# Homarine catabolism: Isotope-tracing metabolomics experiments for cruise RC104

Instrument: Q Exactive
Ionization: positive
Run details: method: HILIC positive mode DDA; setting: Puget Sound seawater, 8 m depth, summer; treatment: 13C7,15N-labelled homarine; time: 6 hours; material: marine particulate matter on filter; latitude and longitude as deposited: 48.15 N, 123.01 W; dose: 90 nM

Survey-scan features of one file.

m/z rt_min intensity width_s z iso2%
470.2230 1.97 1.2e4 28 - -
116.1072 2.00 5.6e4 26 - -
226.1800 2.00 3.4e4 19 - -
380.1912 2.00 2.3e4 38 - -
289.2483 2.00 1.6e4 16 - -
286.1646 2.00 1.3e4 35 - -
238.1284 2.00 1.2e4 21 - -
174.1488 2.00 1.1e4 21 - -
179.1277 2.00 1.1e4 16 - -
127.0754 2.00 1.1e4 24 - -
258.1335 2.00 9.6e3 12 - -
273.1887 2.00 9.4e3 19 - -
167.1066 2.02 4.2e4 30 - -
93.0703 2.02 1.1e4 30 - -
163.0753 2.02 8.8e3 7 - -
348.1648 2.05 2.3e4 24 - -
329.2432 2.05 1.9e4 15 - -
436.2174 2.05 1.9e4 37 - -
251.1308 2.05 1.5e4 10 - -
344.1912 2.05 1.2e4 18 - -
139.1117 2.05 1.0e4 25 - -
334.1857 2.07 3.3e4 26 - -
248.1854 2.07 2.4e4 21 - -
274.1646 2.07 2.3e4 29 - -
442.2279 2.07 1.9e4 33 - -
152.1280 2.10 5.3e4 20 - -
226.1284 2.10 3.4e4 16 - -
159.1127 2.10 2.2e4 29 - -
430.2282 2.10 1.5e4 21 - -
271.1175 2.10 1.3e4 18 - -
245.1858 2.10 1.2e4 22 - -
260.1855 2.10 1.2e4 27 - -
336.1320 2.10 1.2e4 9 - -
359.1332 2.10 1.1e4 13 - -
158.1175 2.12 4.3e4 40 - -
154.1226 2.12 1.9e4 28 - -
404.1911 2.12 1.1e4 18 - -
191.0913 2.15 3.7e4 16 - -
185.1171 2.15 2.2e4 22 - -
72.0450 2.15 2.1e4 21 - -
302.1595 2.15 2.1e4 23 - -
364.1963 2.15 2.0e4 62 - -
276.0662 2.15 1.7e4 22 - -
204.0786 2.15 1.6e4 28 - -
195.8296 2.15 1.4e4 7 - -
194.4195 2.15 1.4e4 7 - -
78.9563 2.15 1.2e4 17 - -
110.0715 2.15 9.6e3 20 - -
294.0167 2.15 9.5e3 15 - -
282.1545 2.17 4.6e4 22 - -
284.2063 2.17 4.1e4 16 - -
160.1331 2.17 3.7e4 16 - -
230.1749 2.17 3.0e4 13 - -
566.4274 2.17 2.8e4 26 - -
470.3699 2.17 2.2e4 21 - -
236.1126 2.17 1.6e4 28 - -
157.1335 2.17 1.5e4 15 - -
140.1069 2.17 1.5e4 37 - -
191.1390 2.17 1.5e4 12 - -
275.2327 2.17 1.4e4 10 - -
109.0763 2.17 1.4e4 17 - -
213.1463 2.17 1.4e4 20 - -
344.2064 2.17 1.2e4 15 - -
274.1282 2.17 1.1e4 10 - -
158.0964 2.17 1.1e4 15 - -
312.2292 2.17 9.1e3 12 - -
246.2062 2.19 3.9e4 25 - -
229.1909 2.19 2.1e4 29 - -
385.3168 2.19 2.0e4 13 - -
512.2699 2.19 1.8e4 12 - -
409.2208 2.19 1.4e4 12 - -
315.2275 2.19 1.3e4 14 - -
278.1960 2.19 9.7e3 21 - -
334.2221 2.19 9.3e3 13 - -
219.0568 2.22 2.3e4 13 - -
168.1018 2.22 1.7e4 28 - -
362.1805 2.22 1.7e4 39 - -
143.1066 2.22 1.6e4 28 - -
125.0962 2.22 1.5e4 47 - -
220.1542 2.22 1.3e4 19 - -
358.2332 2.22 1.2e4 12 - -
217.0887 2.22 1.2e4 15 - -
329.2795 2.22 1.1e4 7 - -
138.0661 2.22 1.0e4 12 - -
95.0496 2.24 2.2e4 74 - -
286.1757 2.24 1.7e4 17 - -
247.1174 2.24 1.3e4 31 - -
75.0559 2.24 1.3e4 34 - -
265.1280 2.24 1.2e4 15 - -
164.0836 2.24 9.2e3 15 - -
86.0969 2.24 9.2e3 12 - -
283.1385 2.27 4.2e4 13 - -
315.2640 2.27 2.3e4 19 - -
362.2533 2.27 1.5e4 13 - -
357.2856 2.27 1.5e4 16 - -
185.1284 2.27 1.3e4 13 - -
384.4025 2.27 1.2e4 25 - -
99.0557 2.27 1.1e4 9 - -
213.0756 2.27 9.5e3 6 - -
176.1432 2.27 8.7e3 6 - -
368.1912 2.29 4.3e4 13 - -
329.1203 2.29 3.4e4 10 - -
386.2016 2.29 2.0e4 15 - -
152.0899 2.29 7.1e3 9 - -
181.0970 2.32 2.4e4 19 - -
360.2225 2.32 1.3e4 16 - -
141.1133 2.32 1.2e4 7 - -
288.1439 2.34 3.1e4 13 - -
343.1973 2.34 3.0e4 13 - -
324.2278 2.34 2.4e4 9 - -
159.1491 2.34 1.7e4 17 - -
176.0472 2.34 1.4e4 13 - -
298.1395 2.36 3.9e4 11 - -
132.0655 2.36 3.9e4 17 - -
243.1701 2.36 3.2e4 35 - -
139.0501 2.36 2.6e4 26 - -
241.1181 2.36 2.5e4 19 - -
275.1122 2.39 5.6e4 4 - -
366.1755 2.39 4.6e4 10 - -
125.0710 2.39 4.1e4 20 - -
261.2170 2.39 4.0e4 6 - -
211.0964 2.39 3.5e4 4 - -
438.2330 2.39 3.5e4 9 - -
365.1949 2.39 3.5e4 7 - -
285.2282 2.39 3.5e4 13 - -
129.1023 2.39 3.3e4 17 - -
306.1544 2.39 3.2e4 10 - -
209.1647 2.39 2.9e4 12 - -
207.0763 2.39 2.9e4 5 - -
426.1966 2.39 2.9e4 4 - -
260.1126 2.39 2.8e4 11 - -
270.1445 2.39 2.8e4 10 - -
222.1335 2.39 2.8e4 6 - -
396.1860 2.39 2.7e4 7 - -
128.1071 2.39 2.7e4 22 - -
187.1440 2.39 2.6e4 10 - -
308.1701 2.39 2.4e4 49 - -
153.0545 2.39 2.3e4 5 - -
402.2329 2.39 2.3e4 4 - -
229.1545 2.39 1.9e4 10 - -
264.1803 2.39 1.9e4 22 - -
217.1545 2.39 1.9e4 7 - -
336.1648 2.39 1.7e4 14 - -
141.0545 2.39 1.7e4 11 - -
242.1385 2.39 1.6e4 13 - -
201.1121 2.39 1.5e4 15 - -
316.1387 2.39 1.5e4 8 - -
232.9918 2.39 1.4e4 11 - -
322.1491 2.39 1.3e4 8 - -
165.0909 2.39 1.2e4 7 - -
216.0953 2.39 1.1e4 15 - -
310.1493 2.40 5.4e4 7 - -
294.1543 2.40 5.4e4 7 - -
244.1542 2.40 5.3e4 7 - -
204.1229 2.40 5.2e4 6 - -
344.2540 2.40 4.9e4 6 - -
234.1335 2.40 4.7e4 6 - -
272.2329 2.40 4.6e4 10 - -
281.1226 2.40 4.6e4 4 - -
285.1998 2.40 4.4e4 7 - -
138.0913 2.40 4.4e4 23 - -
124.0758 2.40 4.3e4 16 - -
278.1594 2.40 4.2e4 7 - -
190.9637 2.40 4.0e4 21 - -
223.0399 2.40 3.9e4 4 - -
107.0706 2.40 3.6e4 23 - -
354.1754 2.40 3.5e4 7 - -
226.1436 2.40 3.5e4 7 - -
340.1598 2.40 3.4e4 9 - -
254.1595 2.40 3.3e4 9 - -
266.1230 2.40 3.1e4 4 - -
169.0858 2.40 3.1e4 6 - -
184.0968 2.40 3.0e4 17 - -
91.0547 2.40 3.0e4 56 - -
272.1965 2.40 2.9e4 7 - -
213.1121 2.40 2.8e4 6 - -
166.0862 2.40 2.7e4 7 - -
214.1184 2.40 2.7e4 7 - -
338.1442 2.40 2.6e4 8 - -
243.0861 2.40 2.6e4 7 - -
256.1389 2.40 2.6e4 4 - -
219.1225 2.40 2.6e4 12 - -
258.1698 2.40 2.6e4 7 - -
191.0814 2.40 2.5e4 7 - -
246.1334 2.40 2.5e4 9 - -
208.1079 2.40 2.5e4 4 - -
196.0425 2.40 2.4e4 22 - -
187.0964 2.40 2.4e4 7 - -
278.1232 2.40 2.4e4 7 - -
272.1489 2.40 2.3e4 16 - -
260.1491 2.40 2.3e4 17 - -
214.1436 2.40 2.3e4 7 - -
231.0861 2.40 2.3e4 16 - -
210.1124 2.40 2.2e4 7 - -
88.0398 2.40 2.2e4 7 - -
120.0810 2.40 2.1e4 12 - -
230.1386 2.40 2.1e4 10 - -
169.0971 2.40 2.0e4 19 - -
211.1076 2.40 2.0e4 26 - -
180.1018 2.40 2.0e4 21 - -
